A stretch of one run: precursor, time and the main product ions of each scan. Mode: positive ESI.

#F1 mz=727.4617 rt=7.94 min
#MZ  RelativeIntensity
95.0097  3
197.1382  3
200.9379  4
226.9441  4
252.8614  4
723.5479  3
724.2227  3
724.2723  4
724.4309  6
724.5184  9
725.3182  7
725.4359  4
727.4633  100

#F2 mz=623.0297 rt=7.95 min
#MZ  RelativeIntensity
331.9548  23
351.9500  15
393.9760  35
413.9747  21
415.9716  26
455.9347  10
455.9846  26
457.9844  9
475.9956  26
477.9945  43
540.0055  100
541.0029  16
558.0158  47
623.0322  100

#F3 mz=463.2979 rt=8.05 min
#MZ  RelativeIntensity
98.0319  4
187.0092  3
243.1209  6
329.2454  8
376.1843  4
423.3129  6
463.3017  100

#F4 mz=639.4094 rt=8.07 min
#MZ  RelativeIntensity
167.0625  2
184.0672  2
197.0415  2
248.0959  2
276.0780  2
283.2721  2
311.2933  2
327.2003  2
329.2397  6
330.2465  5
355.2543  17
356.2612  4
637.3628  3
639.4038  100

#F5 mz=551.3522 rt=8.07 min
#MZ  RelativeIntensity
171.0494  3
202.0906  2
287.1438  2
350.1516  3
426.2112  2
460.4443  2
506.4904  4
518.4937  3
536.5085  3
549.3478  3
551.3538  100

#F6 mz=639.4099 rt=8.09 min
#MZ  RelativeIntensity
129.9725  3
155.0211  3
175.0350  2
199.0910  4
255.1166  3
264.2635  3
311.2861  2
329.2387  3
330.1840  2
330.2262  2
355.2621  9
356.2490  3
637.4246  4
639.4091  100

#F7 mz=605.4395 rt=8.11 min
#MZ  RelativeIntensity
97.0917  6
135.0016  4
200.9075  4
200.9499  25
287.1391  4
347.1613  3
605.4394  100

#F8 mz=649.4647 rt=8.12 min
#MZ  RelativeIntensity
97.0967  4
118.9608  4
134.9986  8
158.9549  4
174.9504  4
205.0054  6
216.9271  6
222.9954  5
242.9404  9
313.2105  4
320.8520  7
475.3090  4
475.3503  5
649.4647  100

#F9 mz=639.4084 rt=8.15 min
#MZ  RelativeIntensity
112.9864  3
139.0695  4
200.9498  9
226.9411  3
234.9125  3
264.2604  3
355.2398  3
636.1575  8
637.1614  9
639.4082  100

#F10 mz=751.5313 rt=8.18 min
#MZ  RelativeIntensity
134.9890  1
184.0765  2
184.8902  2
186.0795  1
226.9444  3
278.8953  1
352.8779  1
354.9704  1
683.4257  3
748.5803  1
749.5051  2
751.5302  100

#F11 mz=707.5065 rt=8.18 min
#MZ  RelativeIntensity
174.9475  1
184.0707  4
200.9491  5
216.9242  2
226.9563  2
247.2367  1
259.1065  2
310.9170  3
336.8930  1
368.8755  2
439.2107  1
639.4055  3
705.4901  5
707.5058  100

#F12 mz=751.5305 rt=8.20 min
#MZ  RelativeIntensity
184.0712  2
185.0759  1
200.9490  2
216.9191  2
221.0360  1
226.9519  3
270.9820  1
413.1993  1
413.2642  1
683.3967  2
747.4506  1
749.4818  1
749.5289  1
751.5334  100

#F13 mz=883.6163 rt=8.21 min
#MZ  RelativeIntensity
134.9909  3
158.9623  3
184.0680  3
200.9523  12
216.9179  4
226.9488  6
264.2559  3
336.9311  8
352.8964  4
362.9181  3
472.8915  2
488.8818  2
815.5116  3
883.6190  100

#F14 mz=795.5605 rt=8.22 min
#MZ  RelativeIntensity
177.0826  1
182.8907  1
184.0693  3
186.0780  1
199.0942  1
200.9497  1
276.1101  1
303.1377  1
310.9315  1
388.8539  1
404.9256  1
455.3442  1
728.4728  1
795.5591  100

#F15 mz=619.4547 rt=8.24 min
#MZ  RelativeIntensity
127.0256  3
171.0601  2
289.9399  2
351.9627  3
393.9635  3
413.9573  2
415.9790  2
455.9785  5
475.9839  3
477.9918  7
540.0035  14
541.0085  4
558.0105  5
619.4547  100

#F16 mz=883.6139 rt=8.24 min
#MZ  RelativeIntensity
102.0931  2
135.0255  2
158.9657  3
184.0688  2
200.9492  12
216.9258  4
218.9207  2
226.9193  3
226.9456  9
266.9940  2
336.9313  2
420.8761  2
474.9496  2
883.6109  100

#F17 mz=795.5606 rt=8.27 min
#MZ  RelativeIntensity
146.9788  1
158.9594  1
184.0734  2
184.8878  1
200.9538  1
226.9484  1
260.9496  1
386.9216  1
793.4747  1
795.5601  100

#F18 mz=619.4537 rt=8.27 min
#MZ  RelativeIntensity
155.0639  1
171.0630  2
243.1200  1
331.9497  1
393.9711  3
413.9725  1
415.9708  2
455.9533  1
455.9910  2
475.9937  2
477.9900  3
540.0091  9
558.0180  2
619.4532  100

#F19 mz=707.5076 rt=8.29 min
#MZ  RelativeIntensity
200.9483  1
226.9541  1
707.5058  100

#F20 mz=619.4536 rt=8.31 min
#MZ  RelativeIntensity
127.0334  1
155.0667  1
171.0595  2
232.0939  1
243.1222  1
331.9562  1
393.9660  1
413.9787  1
455.9884  1
475.9962  1
477.9938  2
540.0082  6
558.0141  1
619.4542  100

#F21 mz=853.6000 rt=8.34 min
#MZ  RelativeIntensity
378.9211  1
853.6003  100

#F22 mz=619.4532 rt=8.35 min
#MZ  RelativeIntensity
127.0300  1
155.0629  1
171.0588  1
232.0898  1
243.1184  1
259.1070  1
331.9283  1
393.9631  1
455.9930  1
475.9952  1
477.9890  2
540.0090  3
558.0101  2
619.4540  100

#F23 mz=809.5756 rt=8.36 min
#MZ  RelativeIntensity
184.0695  1
809.5744  100

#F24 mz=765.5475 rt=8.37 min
#MZ  RelativeIntensity
763.5330  1
765.5480  100

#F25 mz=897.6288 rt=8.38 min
#MZ  RelativeIntensity
897.6295  100

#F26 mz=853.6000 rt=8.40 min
#MZ  RelativeIntensity
853.6011  100

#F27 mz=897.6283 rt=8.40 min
#MZ  RelativeIntensity
226.9498  1
352.9062  1
897.6257  100

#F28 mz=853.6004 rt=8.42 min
#MZ  RelativeIntensity
853.2811  1
853.6005  100

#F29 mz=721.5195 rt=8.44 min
#MZ  RelativeIntensity
184.0698  1
721.5198  100

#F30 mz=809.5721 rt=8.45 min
#MZ  RelativeIntensity
809.5724  100

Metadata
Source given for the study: animalia
MS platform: maXis
Preparation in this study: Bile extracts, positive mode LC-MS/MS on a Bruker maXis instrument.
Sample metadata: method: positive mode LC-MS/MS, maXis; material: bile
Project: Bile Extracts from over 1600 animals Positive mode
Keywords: Bile Acids, Animals, Bile Salts
